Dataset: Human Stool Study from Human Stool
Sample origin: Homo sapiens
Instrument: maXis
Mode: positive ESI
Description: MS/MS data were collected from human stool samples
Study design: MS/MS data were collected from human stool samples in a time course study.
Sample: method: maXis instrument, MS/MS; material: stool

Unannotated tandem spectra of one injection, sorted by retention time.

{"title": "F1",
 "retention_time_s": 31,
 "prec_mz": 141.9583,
 "peaks": [[52.9040, 4], [73.8891, 5], [92.0512, 7], [94.0280, 5], [94.0646, 6], [95.0678, 6], [96.0647, 6], [98.0327, 6], [99.0291, 9], [101.9301, 4], [102.0385, 7], [103.0530, 5], [107.0707, 7], [111.9820, 7], [112.0224, 25], [112.0493, 6], [112.8862, 6], [113.0287, 100], [114.0352, 8], [118.9400, 6], [123.0946, 5], [125.8667, 8], [126.0379, 19], [128.9314, 4], [133.9931, 5], [136.0349, 7], [136.9553, 8], [140.0729, 5]]}

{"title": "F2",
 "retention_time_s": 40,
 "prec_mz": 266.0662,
 "peaks": [[104.0646, 3], [109.0468, 4], [110.0708, 5], [113.0287, 5], [118.0616, 3], [122.0716, 100], [123.0763, 10], [125.0669, 4], [126.0382, 6], [130.0679, 4], [136.0355, 5], [137.0490, 4], [144.0478, 64], [145.0527, 6], [146.0567, 4], [147.0894, 4], [148.0372, 4], [149.0813, 3], [150.0903, 3], [152.0356, 4], [164.1116, 3], [165.1022, 9], [166.0511, 3], [166.0882, 5], [167.0785, 4], [169.0956, 3], [174.0544, 8], [175.1170, 4], [192.0655, 3], [202.0428, 5], [204.0666, 4], [205.0965, 3], [221.1365, 4], [222.1104, 4], [248.0543, 11], [248.1082, 3]]}

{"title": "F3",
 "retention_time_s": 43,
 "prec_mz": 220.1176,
 "peaks": [[96.0814, 8], [107.0601, 33], [108.0688, 79], [110.0728, 9], [120.0778, 10], [122.0590, 8], [124.0794, 13], [129.1041, 9], [130.0634, 25], [132.0455, 16], [133.0505, 7], [134.0589, 22], [144.0533, 8], [145.0475, 8], [145.0779, 7], [147.0654, 10], [148.0636, 7], [149.1070, 9], [156.0755, 10], [157.0789, 9], [159.0800, 10], [160.0408, 9], [160.0627, 9], [168.0267, 7], [170.0689, 18], [172.0791, 14], [174.0531, 13], [176.0758, 9], [176.0991, 10], [184.0946, 7], [185.0811, 70], [186.0882, 100], [187.0951, 9], [202.0510, 12], [204.0732, 7], [218.0807, 20]]}

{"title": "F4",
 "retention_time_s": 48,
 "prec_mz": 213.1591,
 "peaks": [[91.0566, 9], [103.0543, 23], [105.0592, 11], [106.0252, 11], [107.0366, 18], [107.0593, 12], [108.0431, 22], [110.0490, 9], [110.0695, 12], [115.0584, 9], [118.0724, 9], [119.0481, 11], [120.0477, 13], [120.0798, 66], [121.0791, 13], [133.0531, 11], [133.0897, 15], [134.0237, 19], [134.0727, 14], [135.0312, 24], [136.0382, 33], [147.0631, 10], [148.0400, 19], [148.0750, 91], [153.0432, 15], [159.0667, 9], [159.0868, 9], [161.0400, 11], [163.0854, 12], [167.0233, 9], [170.0785, 10], [174.0550, 10], [176.0698, 100], [176.1153, 10], [177.0748, 13], [194.0803, 22]]}

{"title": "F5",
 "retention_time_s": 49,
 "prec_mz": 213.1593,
 "peaks": [[91.0562, 14], [103.0543, 11], [104.0486, 11], [107.0366, 12], [107.0617, 13], [108.0445, 30], [109.0767, 13], [110.0688, 10], [116.0722, 12], [118.0654, 13], [120.0427, 18], [120.0805, 77], [121.0511, 15], [121.0721, 21], [130.0661, 12], [133.0532, 27], [134.0236, 27], [135.0329, 18], [136.0367, 35], [138.0904, 11], [139.0875, 11], [148.0383, 26], [148.0756, 72], [149.0792, 26], [150.0921, 15], [152.0307, 12], [152.0761, 20], [161.0483, 12], [166.0862, 11], [168.1108, 15], [170.0577, 11], [175.0581, 13], [176.0713, 100], [177.0709, 16], [194.0806, 26], [195.0785, 17]]}

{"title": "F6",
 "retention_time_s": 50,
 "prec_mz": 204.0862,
 "peaks": [[91.0544, 7], [96.0417, 5], [96.9650, 6], [103.0585, 5], [104.0505, 8], [115.0548, 34], [116.0558, 6], [117.0602, 17], [118.0639, 86], [119.0629, 8], [120.0870, 7], [128.0472, 5], [130.0653, 20], [132.0430, 12], [132.0798, 38], [133.0821, 6], [137.9946, 6], [142.0652, 27], [143.0715, 70], [144.0436, 7], [144.0805, 66], [146.0596, 100], [147.0639, 22], [148.1038, 5], [154.0700, 5], [158.0672, 6], [159.0923, 27], [160.0763, 5], [162.0531, 10], [170.0600, 15], [174.8794, 5], [186.0537, 9], [187.0549, 5], [188.0682, 26], [189.0725, 7], [201.1038, 5]]}

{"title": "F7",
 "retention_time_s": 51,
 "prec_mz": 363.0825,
 "peaks": [[108.0440, 15], [110.0702, 8], [114.0615, 7], [118.0293, 8], [120.0767, 9], [136.0394, 82], [140.0689, 14], [141.0700, 7], [146.0242, 49], [146.0567, 16], [147.0236, 8], [154.0483, 9], [162.0553, 13], [164.0333, 39], [165.0715, 7], [169.0527, 7], [187.1422, 7], [188.0699, 8], [201.1248, 7], [222.0816, 7], [231.1289, 7], [235.1049, 7], [245.1075, 9], [270.1190, 7], [278.1104, 12], [281.0528, 20], [283.0703, 9], [299.0641, 28], [304.0953, 11], [309.0534, 16], [327.0624, 67], [328.0646, 10], [329.0692, 8], [345.0714, 100], [346.0774, 8], [363.0844, 27]]}

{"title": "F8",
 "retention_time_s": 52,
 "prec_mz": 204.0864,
 "peaks": [[70.9594, 4], [91.0561, 6], [107.0708, 4], [115.0555, 15], [116.0599, 8], [117.0637, 17], [118.0648, 76], [119.0676, 5], [120.0786, 7], [127.0546, 4], [130.0654, 15], [131.0639, 6], [132.0801, 24], [138.0618, 5], [140.0469, 5], [142.0640, 30], [143.0733, 65], [144.0467, 4], [144.0808, 38], [144.1053, 5], [145.0803, 10], [146.0598, 100], [147.0664, 7], [155.0598, 5], [158.0653, 6], [159.0906, 19], [160.0407, 6], [160.0730, 5], [160.0936, 6], [162.0533, 5], [170.0600, 23], [171.0640, 8], [178.0459, 5], [186.0598, 12], [188.0694, 16], [189.0750, 4]]}

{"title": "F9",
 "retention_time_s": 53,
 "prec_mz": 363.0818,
 "peaks": [[108.0443, 17], [110.0729, 7], [114.0676, 7], [118.0273, 8], [120.0809, 10], [123.0446, 7], [129.1031, 8], [136.0394, 97], [146.0230, 91], [146.0580, 8], [148.0574, 7], [154.0486, 14], [164.0341, 51], [166.0548, 7], [167.1097, 7], [174.0213, 20], [179.0839, 7], [184.1032, 9], [185.0884, 9], [202.0850, 11], [260.0987, 10], [270.0946, 10], [271.1304, 7], [281.0541, 24], [299.0652, 18], [304.0898, 12], [309.0491, 18], [310.0500, 9], [317.0759, 9], [327.0601, 100], [328.0645, 8], [345.0710, 89], [346.0750, 16], [347.0758, 8], [361.1849, 8], [363.0819, 28]]}

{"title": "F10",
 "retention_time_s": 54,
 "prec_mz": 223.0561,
 "peaks": [[104.0492, 8], [107.0392, 10], [107.0601, 30], [108.0677, 77], [109.0707, 11], [118.0635, 6], [119.0400, 9], [120.0428, 10], [120.0814, 9], [121.0812, 7], [126.0529, 18], [134.0255, 9], [134.0595, 98], [135.0306, 30], [144.0767, 6], [148.0383, 8], [152.0373, 7], [153.0397, 8], [158.0709, 9], [159.0797, 12], [160.0810, 7], [161.1072, 7], [162.0558, 14], [170.0735, 12], [180.0648, 9], [185.0811, 100], [186.0884, 99], [187.0905, 22], [188.0691, 9], [190.0874, 8], [204.0723, 7], [207.0626, 9], [207.1143, 10], [208.0912, 9], [221.0569, 23], [223.0560, 22]]}

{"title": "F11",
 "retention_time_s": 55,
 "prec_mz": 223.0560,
 "peaks": [[106.0643, 8], [107.0382, 7], [107.0598, 38], [108.0456, 9], [108.0679, 82], [109.0711, 7], [111.0447, 6], [119.0360, 8], [120.0800, 24], [126.0547, 20], [128.0482, 6], [129.1000, 8], [130.0640, 7], [134.0596, 79], [135.0305, 19], [135.0638, 5], [136.0383, 7], [147.0677, 5], [148.0385, 9], [149.0806, 6], [153.0395, 6], [159.0778, 9], [160.0832, 9], [161.1067, 10], [162.0537, 10], [165.0987, 6], [169.0626, 11], [170.0686, 11], [185.0820, 100], [186.0894, 92], [187.0921, 19], [188.0711, 7], [190.0857, 11], [206.0788, 12], [207.1133, 8], [221.0583, 23]]}

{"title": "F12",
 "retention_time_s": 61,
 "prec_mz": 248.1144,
 "peaks": [[118.0682, 17], [120.0784, 18], [130.0658, 20], [132.0819, 15], [136.0456, 15], [151.0845, 17], [156.0731, 21], [158.0588, 18], [158.0810, 15], [159.0609, 25], [160.0385, 14], [160.0769, 28], [164.0303, 21], [170.0686, 17], [172.0744, 20], [175.1180, 14], [182.0608, 26], [184.0748, 16], [186.0511, 35], [187.0921, 17], [189.0730, 16], [189.1068, 28], [201.1004, 15], [202.0717, 44], [204.0761, 18], [204.1035, 19], [212.0741, 16], [214.0708, 35], [215.0799, 61], [216.0903, 24], [217.0974, 41], [218.1013, 33], [230.0422, 25], [230.1036, 85], [231.1095, 29], [248.1131, 100]]}

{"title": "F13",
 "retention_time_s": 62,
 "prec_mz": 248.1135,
 "peaks": [[97.0120, 10], [109.0719, 15], [110.0689, 11], [115.9592, 12], [117.0401, 10], [120.0802, 14], [131.0642, 19], [132.0843, 15], [136.0457, 11], [137.1059, 15], [146.0490, 10], [146.0883, 14], [149.1066, 18], [158.0592, 26], [159.0575, 16], [175.0977, 13], [177.0847, 10], [182.0646, 10], [184.0551, 11], [186.0516, 22], [187.0890, 17], [187.9725, 10], [189.1035, 16], [202.0718, 71], [202.1074, 12], [203.0760, 26], [214.0714, 38], [215.0794, 78], [216.0869, 22], [217.0960, 49], [230.1033, 68], [231.1055, 17], [232.1003, 10], [233.1255, 13], [246.1127, 12], [248.1120, 100]]}

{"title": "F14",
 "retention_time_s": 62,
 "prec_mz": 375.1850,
 "peaks": [[102.0560, 24], [129.1014, 36], [130.0484, 29], [132.1047, 24], [136.0378, 45], [138.0595, 26], [145.0954, 22], [154.0429, 23], [164.0330, 26], [178.0515, 28], [185.0537, 23], [186.0832, 23], [187.0063, 27], [188.0699, 37], [192.1029, 24], [195.0112, 22], [197.1052, 25], [200.1275, 31], [209.0548, 34], [217.0798, 29], [226.0788, 31], [246.1300, 23], [262.0699, 23], [279.0436, 26], [286.0910, 24], [313.1183, 24], [323.0700, 32], [337.0801, 71], [338.0805, 34], [341.0801, 27], [355.0932, 95], [356.0984, 26], [357.1037, 23], [359.1302, 35], [360.1045, 22], [375.1822, 100]]}

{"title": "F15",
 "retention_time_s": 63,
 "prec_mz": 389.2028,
 "peaks": [[129.0655, 19], [134.0600, 16], [136.0758, 16], [141.0643, 30], [146.0250, 15], [167.0792, 27], [168.0721, 15], [169.0615, 21], [181.0578, 17], [183.1194, 16], [186.0882, 18], [187.0734, 18], [190.0503, 32], [195.0774, 21], [201.1313, 19], [212.1017, 27], [213.0870, 19], [231.1010, 14], [233.1154, 15], [240.0986, 17], [241.0840, 22], [243.1320, 20], [254.1453, 17], [258.1058, 14], [263.0439, 16], [289.0587, 16], [291.0380, 29], [307.0674, 18], [333.0504, 47], [351.0600, 100], [352.0667, 48], [369.0721, 65], [370.0758, 24], [370.1508, 15], [371.1270, 23], [387.1417, 16]]}

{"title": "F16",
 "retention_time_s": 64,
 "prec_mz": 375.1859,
 "peaks": [[102.0534, 14], [110.0734, 14], [120.0780, 13], [133.1035, 14], [139.0551, 20], [146.0225, 13], [146.0595, 13], [147.0762, 15], [148.0409, 18], [154.0453, 15], [162.0641, 14], [164.0305, 40], [166.0912, 13], [179.0832, 15], [181.0597, 36], [183.0857, 15], [197.0328, 16], [199.0706, 14], [201.0862, 14], [230.0851, 18], [234.0724, 13], [237.0684, 16], [237.1247, 15], [279.0419, 16], [281.0548, 19], [299.0657, 23], [337.0825, 100], [338.0849, 16], [341.0741, 14], [355.0905, 41], [356.0963, 18], [357.1523, 20], [358.1482, 19], [359.1241, 27], [373.1071, 15], [375.1874, 45]]}

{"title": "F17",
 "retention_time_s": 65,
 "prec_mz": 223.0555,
 "peaks": [[103.0546, 11], [106.0634, 9], [107.0369, 21], [107.0592, 52], [108.0421, 20], [108.0672, 60], [109.0688, 25], [118.0617, 11], [120.0791, 24], [124.0747, 16], [126.0556, 10], [131.0621, 12], [134.0593, 68], [135.0330, 34], [135.0643, 12], [136.0390, 15], [148.0415, 11], [152.0329, 9], [153.0427, 18], [154.0652, 11], [159.0847, 17], [160.0829, 12], [160.9909, 11], [161.1070, 28], [164.0745, 10], [169.0615, 11], [185.0817, 100], [186.0891, 80], [187.0926, 30], [188.0709, 27], [190.0847, 10], [197.1071, 12], [206.0811, 15], [207.1137, 10], [221.0594, 17], [223.0560, 21]]}

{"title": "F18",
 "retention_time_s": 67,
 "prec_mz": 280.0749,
 "peaks": [[112.0817, 13], [120.0796, 16], [122.0252, 13], [133.0804, 14], [136.0384, 26], [136.0618, 11], [146.0589, 12], [146.0931, 11], [147.0885, 11], [149.0223, 27], [160.0771, 10], [161.0698, 10], [162.0503, 10], [162.0929, 15], [164.0360, 11], [165.0542, 15], [166.0818, 16], [174.0784, 10], [174.9662, 12], [176.0546, 12], [180.1020, 11], [181.1019, 12], [183.1111, 29], [188.0434, 10], [202.0490, 13], [204.0799, 14], [216.0486, 21], [218.0634, 23], [218.1289, 11], [234.0627, 15], [234.0983, 15], [236.0950, 11], [245.0835, 14], [260.0605, 14], [262.0529, 100], [263.0550, 24]]}

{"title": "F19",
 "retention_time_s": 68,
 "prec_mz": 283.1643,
 "peaks": [[107.0422, 20], [117.0588, 20], [120.0445, 19], [121.0735, 25], [123.0533, 21], [134.0596, 27], [135.0287, 46], [136.0387, 47], [136.0748, 21], [146.0604, 29], [148.0392, 47], [153.0724, 21], [154.0466, 27], [160.0720, 21], [162.0522, 47], [164.0373, 17], [165.0543, 17], [166.0499, 27], [174.0580, 38], [183.1115, 37], [186.0563, 29], [188.0691, 27], [190.0509, 42], [191.0613, 19], [197.0930, 17], [202.0497, 68], [206.0883, 24], [220.0596, 17], [230.0823, 21], [248.0552, 47], [248.0881, 33], [250.0731, 17], [263.0588, 21], [265.1286, 17], [266.0641, 26], [283.1651, 100]]}

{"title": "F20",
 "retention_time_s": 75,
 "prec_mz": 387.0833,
 "peaks": [[111.0411, 6], [132.1047, 8], [141.0646, 15], [141.1017, 6], [148.0391, 6], [173.0931, 7], [178.0549, 7], [190.0489, 6], [192.0664, 6], [195.0769, 6], [197.1293, 15], [205.1035, 6], [212.0966, 6], [231.0952, 7], [243.1287, 6], [248.0808, 6], [257.0927, 8], [263.0492, 13], [264.0413, 7], [271.0940, 6], [280.0955, 7], [291.0396, 13], [292.1107, 6], [309.0491, 7], [333.0510, 45], [334.0538, 9], [339.1560, 6], [341.1552, 6], [351.0610, 100], [352.0656, 27], [353.0637, 14], [357.1262, 7], [369.0703, 73], [369.1205, 9], [370.0779, 22], [385.1213, 6]]}

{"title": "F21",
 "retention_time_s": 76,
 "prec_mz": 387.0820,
 "peaks": [[101.0592, 5], [102.0538, 6], [110.0728, 6], [129.1049, 7], [131.0484, 6], [132.0988, 6], [162.0565, 6], [167.0804, 6], [169.1353, 6], [170.0495, 5], [177.0973, 5], [180.0709, 6], [190.0477, 12], [191.0536, 5], [197.1309, 11], [201.0730, 6], [201.1246, 5], [212.1026, 8], [215.1371, 6], [231.0930, 9], [234.0635, 5], [241.0807, 6], [243.1303, 8], [263.0444, 5], [280.0794, 5], [291.0412, 13], [309.0490, 6], [324.0977, 7], [333.0485, 29], [334.0495, 11], [351.0604, 100], [352.0616, 18], [353.0677, 8], [369.0710, 62], [370.0772, 18], [385.1971, 6]]}

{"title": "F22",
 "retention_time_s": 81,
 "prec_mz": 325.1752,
 "peaks": [[101.0601, 12], [107.0594, 9], [110.0557, 11], [110.0813, 7], [120.0806, 9], [126.0925, 10], [142.0812, 10], [144.1035, 15], [147.0415, 7], [148.0385, 17], [154.0838, 8], [166.0502, 9], [177.1055, 7], [189.1025, 13], [192.0680, 9], [205.0963, 8], [207.1111, 38], [219.1106, 10], [221.0719, 7], [225.1226, 24], [226.1348, 8], [237.0625, 7], [239.0222, 7], [249.0603, 17], [265.0600, 26], [265.0940, 7], [277.0677, 8], [281.1490, 8], [282.1898, 8], [290.0948, 7], [291.0464, 9], [293.0563, 100], [308.1184, 9], [311.0652, 47], [323.1547, 9], [325.1751, 27]]}

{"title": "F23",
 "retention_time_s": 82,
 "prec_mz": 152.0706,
 "peaks": [[62.0285, 6], [93.1188, 5], [94.0700, 4], [107.0391, 4], [107.0721, 4], [108.0048, 3], [108.0443, 100], [108.0730, 4], [109.0423, 4], [110.0555, 5], [118.9273, 5], [120.9300, 5], [123.0735, 4], [124.0736, 7], [131.0577, 3], [134.0234, 4], [134.0611, 11], [135.0356, 4], [135.0574, 4], [135.9565, 4], [136.0385, 62], [136.9154, 3], [137.0411, 5], [138.0525, 9], [140.0616, 4], [148.0242, 4], [149.0732, 3], [150.0509, 5], [152.0700, 15]]}

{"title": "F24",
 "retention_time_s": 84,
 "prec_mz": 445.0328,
 "peaks": [[99.0569, 17], [129.1037, 25], [132.0450, 27], [134.0611, 46], [136.0402, 18], [152.0561, 26], [156.0677, 19], [160.0398, 41], [177.0549, 21], [180.9804, 18], [196.0626, 25], [205.9912, 50], [211.0766, 25], [213.0900, 19], [216.0618, 19], [224.0010, 24], [226.0411, 19], [242.1483, 22], [244.0947, 18], [250.0989, 26], [250.9843, 21], [252.0859, 19], [252.1232, 19], [253.1158, 23], [267.9883, 49], [299.1460, 20], [339.0522, 19], [360.0256, 19], [383.0286, 100], [384.0377, 33], [385.0709, 25], [409.0149, 33], [427.0233, 35], [427.0821, 19], [427.1114, 20], [445.0343, 24]]}

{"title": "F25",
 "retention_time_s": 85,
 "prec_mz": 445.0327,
 "peaks": [[129.1008, 11], [132.0423, 12], [134.0608, 20], [136.0366, 25], [144.0789, 17], [146.0583, 13], [160.0406, 17], [178.0482, 18], [190.0209, 19], [190.0549, 13], [194.1007, 12], [196.0642, 36], [197.1218, 13], [203.9890, 12], [205.0998, 12], [205.9898, 18], [215.1428, 12], [223.9994, 36], [233.0896, 16], [242.0055, 12], [248.0954, 17], [249.9814, 16], [250.1064, 15], [254.1031, 11], [267.9906, 12], [268.1359, 12], [307.1438, 15], [365.0178, 21], [383.0337, 100], [384.0334, 15], [385.0690, 15], [409.0095, 14], [427.0246, 48], [427.1150, 15], [429.0180, 11], [445.0273, 13]]}

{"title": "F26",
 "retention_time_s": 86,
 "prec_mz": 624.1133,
 "peaks": [[125.9873, 2], [178.0520, 2], [196.0610, 2], [208.0277, 5], [227.9897, 2], [234.0047, 2], [244.0542, 2], [252.0152, 2], [267.9340, 2], [270.0298, 4], [331.9512, 3], [341.0792, 3], [351.9595, 2], [367.0581, 3], [371.9675, 2], [385.0715, 9], [386.0710, 3], [393.9658, 8], [396.9476, 2], [403.0787, 3], [413.0038, 2], [413.9773, 4], [415.9736, 3], [429.0612, 6], [430.0642, 2], [445.0385, 5], [447.0737, 7], [455.9849, 6], [475.9881, 2], [477.9867, 7], [540.0031, 15], [541.0108, 2], [558.0182, 3], [622.0267, 100]]}

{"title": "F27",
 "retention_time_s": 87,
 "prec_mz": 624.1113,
 "peaks": [[136.0349, 2], [196.0598, 3], [208.0260, 3], [226.0365, 3], [234.0068, 4], [248.9781, 3], [252.0173, 4], [270.0312, 4], [274.9312, 2], [289.9484, 2], [290.9235, 2], [331.9512, 3], [351.9582, 4], [369.0186, 2], [383.0294, 3], [385.0706, 11], [386.0760, 3], [393.9688, 5], [395.9674, 2], [403.0789, 4], [411.9817, 2], [415.9678, 4], [427.1744, 2], [429.0645, 5], [445.0265, 3], [447.0688, 4], [448.0710, 3], [455.9814, 3], [457.9873, 3], [475.9859, 4], [477.9888, 8], [540.0080, 16], [541.0078, 4], [558.0079, 2], [622.0281, 100], [622.1241, 3]]}

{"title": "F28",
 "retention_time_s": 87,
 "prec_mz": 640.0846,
 "peaks": [[134.0602, 8], [178.0475, 6], [196.0613, 7], [206.9959, 5], [249.9758, 6], [267.9905, 15], [286.0036, 4], [347.0959, 4], [355.0392, 5], [358.0280, 4], [359.0424, 6], [365.0285, 5], [375.0547, 3], [381.0351, 7], [382.0316, 6], [383.0320, 93], [384.0307, 21], [385.0713, 4], [400.0288, 4], [401.0403, 17], [409.0100, 11], [410.0087, 5], [425.0216, 4], [426.0147, 6], [427.0209, 47], [428.0228, 15], [429.0180, 4], [443.0397, 8], [444.0249, 27], [445.0331, 100], [445.1404, 4], [446.0360, 22], [447.0372, 7], [463.0439, 13], [464.0428, 4], [498.9522, 4]]}

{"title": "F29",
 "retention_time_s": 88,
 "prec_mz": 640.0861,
 "peaks": [[134.0594, 10], [178.0505, 9], [196.0604, 14], [205.9898, 4], [224.0003, 6], [249.9788, 7], [251.9814, 5], [267.9871, 17], [269.9910, 8], [313.0372, 3], [359.0323, 3], [359.0826, 4], [374.0552, 4], [381.0350, 12], [382.0271, 7], [383.0314, 83], [384.0348, 16], [385.0385, 5], [400.0377, 8], [401.0414, 17], [402.0471, 11], [409.0148, 7], [410.0220, 3], [425.0281, 5], [426.0168, 8], [427.0216, 62], [428.0254, 14], [429.0315, 4], [443.0378, 7], [444.0243, 31], [444.0839, 4], [445.0328, 100], [446.0343, 33], [447.0339, 6], [447.1642, 4], [463.0403, 7]]}

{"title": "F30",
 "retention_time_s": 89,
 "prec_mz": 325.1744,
 "peaks": [[98.0955, 10], [101.0575, 13], [107.0576, 13], [120.0823, 17], [125.0706, 26], [126.0912, 14], [136.0396, 12], [144.0805, 21], [144.1014, 17], [148.0373, 12], [149.0717, 9], [152.0349, 10], [154.0488, 11], [161.1116, 14], [164.0352, 12], [166.0817, 10], [181.0912, 9], [183.1103, 9], [189.1032, 16], [204.0688, 11], [207.1123, 42], [219.0958, 9], [224.0404, 9], [225.1237, 45], [226.0378, 9], [249.0656, 24], [264.0862, 15], [265.0604, 29], [267.0787, 10], [277.1830, 11], [293.0545, 100], [293.1069, 11], [305.1047, 11], [309.0487, 9], [311.0621, 39], [325.1740, 41]]}
